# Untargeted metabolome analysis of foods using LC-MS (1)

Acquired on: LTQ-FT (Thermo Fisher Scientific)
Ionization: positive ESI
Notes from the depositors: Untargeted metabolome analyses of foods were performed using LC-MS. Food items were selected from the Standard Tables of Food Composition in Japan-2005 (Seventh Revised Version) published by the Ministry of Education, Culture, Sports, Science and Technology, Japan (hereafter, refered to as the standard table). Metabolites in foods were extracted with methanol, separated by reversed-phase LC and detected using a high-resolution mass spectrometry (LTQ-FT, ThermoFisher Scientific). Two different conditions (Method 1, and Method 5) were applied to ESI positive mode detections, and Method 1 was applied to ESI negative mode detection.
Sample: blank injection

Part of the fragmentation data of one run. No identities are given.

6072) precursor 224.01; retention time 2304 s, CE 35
# MZ,Int.
158.64,4
162.07,4
178.20,2
182.85,100
192.87,2
200.97,6
206.21,6
207.11,34

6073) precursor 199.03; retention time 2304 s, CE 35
# MZ,Int.
80.90,17
82.91,32
92.97,12
94.18,12
95.11,38
96.12,11
97.01,21
99.95,16
107.14,17
110.89,36
114.17,12
121.11,13
125.03,13
138.86,15
143.01,10
157.99,100
163.04,11
181.05,64

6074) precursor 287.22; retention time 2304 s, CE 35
# MZ,Int.
87.06,36
92.76,15
125.03,15
186.95,100
198.75,65
211.00,25
218.94,20
245.22,15
251.28,45
254.92,42

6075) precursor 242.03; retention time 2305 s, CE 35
# MZ,Int.
150.09,9
164.98,7
192.19,40
199.89,13
200.90,100
203.96,8
206.27,10
224.25,8
225.03,19
231.37,12

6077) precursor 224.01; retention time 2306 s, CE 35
# MZ,Int.
171.09,2
178.05,4
179.30,2
182.95,100
193.04,7
200.60,9
206.15,5
207.08,40
215.15,3

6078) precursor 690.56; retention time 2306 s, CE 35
# MZ,Int.
358.64,16
410.25,10
604.36,21
644.27,57
669.54,100
672.93,7
681.04,56
690.74,26

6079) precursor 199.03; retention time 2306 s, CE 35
# MZ,Int.
71.90,5
80.93,14
82.97,7
85.94,8
94.76,5
100.11,5
107.90,5
109.29,7
112.07,5
114.01,18
121.10,15
127.89,15
139.01,6
143.34,7
158.07,100
163.80,9
178.55,15
181.14,41

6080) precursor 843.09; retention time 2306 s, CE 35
# MZ,Int.
676.71,24
771.15,100

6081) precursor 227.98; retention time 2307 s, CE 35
# MZ,Int.
143.09,4
169.09,8
170.12,3
186.89,100
204.04,2
207.88,3
209.14,6
209.93,12

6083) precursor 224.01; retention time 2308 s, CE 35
# MZ,Int.
164.73,10
176.94,6
177.85,4
182.81,100
189.09,4
199.56,4
200.88,2
206.04,3
207.16,85
208.23,4
224.07,2

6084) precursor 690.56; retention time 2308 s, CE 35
# MZ,Int.
455.93,100
493.68,32
583.89,31
653.86,51

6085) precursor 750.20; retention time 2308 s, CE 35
# MZ,Int.
579.96,76
695.11,82
729.93,100

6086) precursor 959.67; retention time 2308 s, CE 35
# MZ,Int.
817.19,41
905.29,76
923.10,74
943.51,99
944.68,45
947.79,85
949.36,30
950.75,100

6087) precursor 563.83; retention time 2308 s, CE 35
# MZ,Int.
352.93,23
382.08,63
472.87,17
499.07,12
517.65,86
519.83,58
522.48,60
527.52,26
534.63,15
535.81,91
545.08,100
546.94,42
563.49,22

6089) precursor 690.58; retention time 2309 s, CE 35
# MZ,Int.
379.30,62
434.63,100

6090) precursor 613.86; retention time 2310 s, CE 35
# MZ,Int.
205.77,10
228.29,11
317.18,15
443.06,15
504.28,21
515.29,8
517.80,50
525.47,6
526.78,11
533.09,35
538.78,7
567.32,13
569.90,24
571.61,25
593.22,29
596.43,100

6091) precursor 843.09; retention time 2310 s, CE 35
# MZ,Int.
748.57,8
775.88,76
783.60,47
796.31,16
813.44,100
816.54,97
824.87,20

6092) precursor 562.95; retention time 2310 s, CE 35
# MZ,Int.
257.56,100
426.37,28
491.28,15
522.71,20

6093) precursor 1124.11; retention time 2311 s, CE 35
# MZ,Int.
665.75,18
891.43,27
892.40,14
943.95,17
993.28,100

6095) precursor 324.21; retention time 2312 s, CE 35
# MZ,Int.
212.02,3
268.15,100

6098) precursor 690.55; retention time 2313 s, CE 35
# MZ,Int.
571.41,25
673.92,100

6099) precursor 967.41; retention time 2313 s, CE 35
# MZ,Int.
732.47,97
823.03,70
881.04,89
895.81,100
948.68,61

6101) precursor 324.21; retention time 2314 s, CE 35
# MZ,Int.
212.14,3
268.14,100

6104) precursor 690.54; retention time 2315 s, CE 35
# MZ,Int.
451.62,52
557.60,48
572.17,15
637.43,90
644.17,100
658.88,65
672.90,22

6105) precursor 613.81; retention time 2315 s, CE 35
# MZ,Int.
527.98,100
570.36,36
576.20,79
596.24,35
601.81,63
610.41,26

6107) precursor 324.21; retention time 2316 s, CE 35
# MZ,Int.
268.12,100

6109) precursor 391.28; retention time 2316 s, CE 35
# MZ,Int.
148.95,100
149.93,80
162.88,6
166.97,42
167.97,18
198.99,9
240.89,9
260.80,33
261.67,38
278.90,20
279.87,73
293.74,8
325.34,6
346.86,7
351.34,10
374.51,18
375.13,12
383.43,28

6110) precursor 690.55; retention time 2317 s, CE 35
# MZ,Int.
435.17,9
448.19,11
567.13,7
587.87,13
617.76,7
634.96,16
638.36,15
641.47,28
672.63,100
673.50,7

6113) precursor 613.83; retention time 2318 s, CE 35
# MZ,Int.
172.05,17
219.84,24
252.63,32
256.48,49
567.28,17
570.82,100

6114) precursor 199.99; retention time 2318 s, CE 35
# MZ,Int.
96.13,2
98.03,5
122.27,3
158.85,100
172.06,2
181.04,3
182.03,7

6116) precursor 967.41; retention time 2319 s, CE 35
# MZ,Int.
259.40,91
593.69,33
924.10,100
930.79,55

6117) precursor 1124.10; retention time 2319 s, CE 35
# MZ,Int.
849.20,39
992.45,34
1060.42,73
1105.81,100
1124.35,10

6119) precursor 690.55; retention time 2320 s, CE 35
# MZ,Int.
210.29,8
385.37,27
527.82,46
601.92,20
616.59,64
651.76,32
658.12,80
668.92,60
670.11,100
672.77,49
680.92,38
690.82,11

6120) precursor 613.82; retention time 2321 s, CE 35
# MZ,Int.
385.34,42
473.24,100
577.94,48
595.18,67

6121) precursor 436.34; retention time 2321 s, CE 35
# MZ,Int.
147.06,3
237.02,4
260.51,4
279.03,4
391.00,100
416.92,7
418.11,4
419.28,5
427.08,7

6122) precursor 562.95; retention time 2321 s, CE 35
# MZ,Int.
402.73,43
431.08,12
475.02,7
491.78,27
497.30,100
526.99,19
536.04,18
536.84,18
541.01,53
545.37,53
546.10,20

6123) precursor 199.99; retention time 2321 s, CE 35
# MZ,Int.
96.75,4
121.97,3
157.79,7
158.96,100
164.11,4
176.74,3
182.06,6

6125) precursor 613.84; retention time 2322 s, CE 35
# MZ,Int.
407.88,5
437.01,30
439.56,6
461.00,23
485.92,26
525.24,11
577.94,32
581.85,6
596.23,100
597.24,9
603.90,26

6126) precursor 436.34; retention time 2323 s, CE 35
# MZ,Int.
278.78,3
369.21,3
391.10,100
394.99,5
395.96,2

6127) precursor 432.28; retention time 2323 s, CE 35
# MZ,Int.
351.13,4
358.23,2
415.23,100

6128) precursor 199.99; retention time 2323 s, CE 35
# MZ,Int.
84.13,2
123.00,3
126.04,2
153.99,2
156.97,4
158.79,100
164.12,4
179.09,2
182.21,7

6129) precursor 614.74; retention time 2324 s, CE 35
# MZ,Int.
340.38,35
507.76,40
587.22,100

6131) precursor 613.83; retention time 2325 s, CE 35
# MZ,Int.
332.20,25
462.72,5
477.77,15
479.10,9
486.41,17
497.42,9
520.98,11
586.15,100
596.31,13
613.69,7

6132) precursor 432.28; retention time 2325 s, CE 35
# MZ,Int.
390.76,3
397.24,3
415.22,100

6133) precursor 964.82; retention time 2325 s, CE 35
# MZ,Int.
856.81,35
929.35,100

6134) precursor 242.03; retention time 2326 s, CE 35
# MZ,Int.
109.14,3
128.84,9
134.68,2
195.96,5
198.04,2
200.83,100
219.17,5
224.21,6

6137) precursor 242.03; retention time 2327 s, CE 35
# MZ,Int.
94.77,3
115.07,2
189.17,2
195.15,4
196.13,4
197.09,3
200.83,100
202.64,2
210.11,8
218.33,3
218.99,3
223.65,10
224.32,8
224.93,2
232.73,4

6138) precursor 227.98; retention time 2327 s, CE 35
# MZ,Int.
143.30,3
167.06,3
168.08,3
186.78,100
197.75,5
204.27,3
209.31,8

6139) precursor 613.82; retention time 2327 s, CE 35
# MZ,Int.
427.70,8
548.54,5
550.73,8
552.18,7
558.61,65
581.04,6
587.02,10
593.45,100

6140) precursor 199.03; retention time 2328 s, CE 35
# MZ,Int.
73.94,13
81.98,13
82.93,39
92.84,40
95.05,15
96.95,50
99.97,14
107.06,47
111.02,26
114.05,12
121.09,44
124.79,26
135.08,14
138.91,15
157.92,100
163.01,15
180.50,24
181.14,78

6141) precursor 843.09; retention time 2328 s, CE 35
# MZ,Int.
406.20,14
713.56,11
745.85,20
752.81,17
796.25,100
807.09,24
821.89,21
823.37,34
824.81,78
829.32,47

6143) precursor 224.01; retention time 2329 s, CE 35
# MZ,Int.
162.01,3
178.19,5
180.87,7
182.81,100
199.67,3
200.86,10
205.89,9
207.00,41
208.36,6

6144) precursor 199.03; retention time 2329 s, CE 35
# MZ,Int.
69.00,36
80.89,13
82.97,30
83.97,14
93.02,19
96.87,41
97.93,19
107.09,12
110.99,17
114.10,15
120.99,23
128.21,13
135.18,13
139.02,12
158.00,87
163.05,22
180.26,12
181.07,100

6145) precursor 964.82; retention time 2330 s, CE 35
# MZ,Int.
505.73,10
785.91,28
868.72,17
884.32,6
915.59,57
926.80,6
928.17,30
947.08,8
965.16,100

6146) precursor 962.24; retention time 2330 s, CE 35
# MZ,Int.
452.46,49
730.42,33
865.82,40
882.93,12
897.89,64
926.72,49
934.01,100
944.45,75

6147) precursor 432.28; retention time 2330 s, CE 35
# MZ,Int.
390.94,6
397.02,2
415.25,100

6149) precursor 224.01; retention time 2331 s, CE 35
# MZ,Int.
182.83,100
205.15,11

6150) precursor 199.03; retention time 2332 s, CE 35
# MZ,Int.
74.08,15
81.02,30
82.82,70
93.02,29
94.97,38
97.02,40
99.97,15
107.07,16
109.09,11
110.46,16
111.33,17
114.09,32
121.00,26
134.98,15
152.99,11
157.89,100
180.38,35
180.99,59

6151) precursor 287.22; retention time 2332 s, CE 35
# MZ,Int.
106.83,8
110.94,14
149.20,11
150.86,9
176.99,34
199.22,8
204.90,23
225.06,28
228.23,13
235.26,9
240.99,29
245.48,36
246.19,47
258.77,33
264.14,13
268.91,100
269.57,12
271.09,16

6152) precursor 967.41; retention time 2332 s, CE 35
# MZ,Int.
428.10,9
498.73,12
535.70,14
577.99,4
587.90,9
930.56,8
940.64,100
959.41,38
967.73,10

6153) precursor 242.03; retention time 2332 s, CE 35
# MZ,Int.
86.03,2
116.18,5
123.12,3
157.19,16
183.16,5
184.07,10
196.88,3
198.03,6
200.79,100
206.09,18
206.84,3
209.14,3
214.16,5
224.04,29
228.84,7
236.41,12

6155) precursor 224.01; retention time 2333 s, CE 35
# MZ,Int.
182.94,100
193.18,5
196.05,2
200.75,7
207.04,28

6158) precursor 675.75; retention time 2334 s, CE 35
# MZ,Int.
263.28,5
337.50,6
405.81,12
468.20,4
520.77,5
560.36,8
620.00,23
623.33,43
629.00,30
631.35,7
632.71,100
637.08,10
640.13,3
657.75,8
667.79,18

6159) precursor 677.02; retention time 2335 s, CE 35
# MZ,Int.
406.42,16
492.39,66
587.54,18
630.60,27
632.50,100
665.26,34

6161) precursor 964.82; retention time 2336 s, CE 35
# MZ,Int.
822.22,25
927.54,100
947.31,76

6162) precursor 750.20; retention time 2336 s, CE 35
# MZ,Int.
405.43,30
445.55,29
645.70,26
686.89,100
704.16,69
706.42,32
742.03,41

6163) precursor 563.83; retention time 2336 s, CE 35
# MZ,Int.
281.43,22
448.30,34
509.81,60
517.84,100
533.32,33
546.36,75

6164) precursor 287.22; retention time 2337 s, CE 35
# MZ,Int.
129.31,9
161.03,8
163.05,10
174.89,9
182.95,9
186.16,11
197.02,10
199.25,10
223.22,27
225.08,25
232.91,9
239.17,12
241.10,12
243.12,16
245.82,79
251.32,12
269.01,100
278.42,11

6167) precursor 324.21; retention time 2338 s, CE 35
# MZ,Int.
212.05,3
268.14,100

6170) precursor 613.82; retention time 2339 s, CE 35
# MZ,Int.
285.97,96
363.54,56
452.26,100

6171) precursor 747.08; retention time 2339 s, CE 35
# MZ,Int.
565.36,100

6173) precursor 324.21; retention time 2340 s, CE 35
# MZ,Int.
212.16,3
268.12,100

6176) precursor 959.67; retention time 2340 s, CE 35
# MZ,Int.
933.37,37
937.63,91
941.58,100

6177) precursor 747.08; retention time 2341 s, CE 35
# MZ,Int.
236.25,10
501.14,52
555.22,29
689.09,46
729.17,28
737.65,19
739.23,100
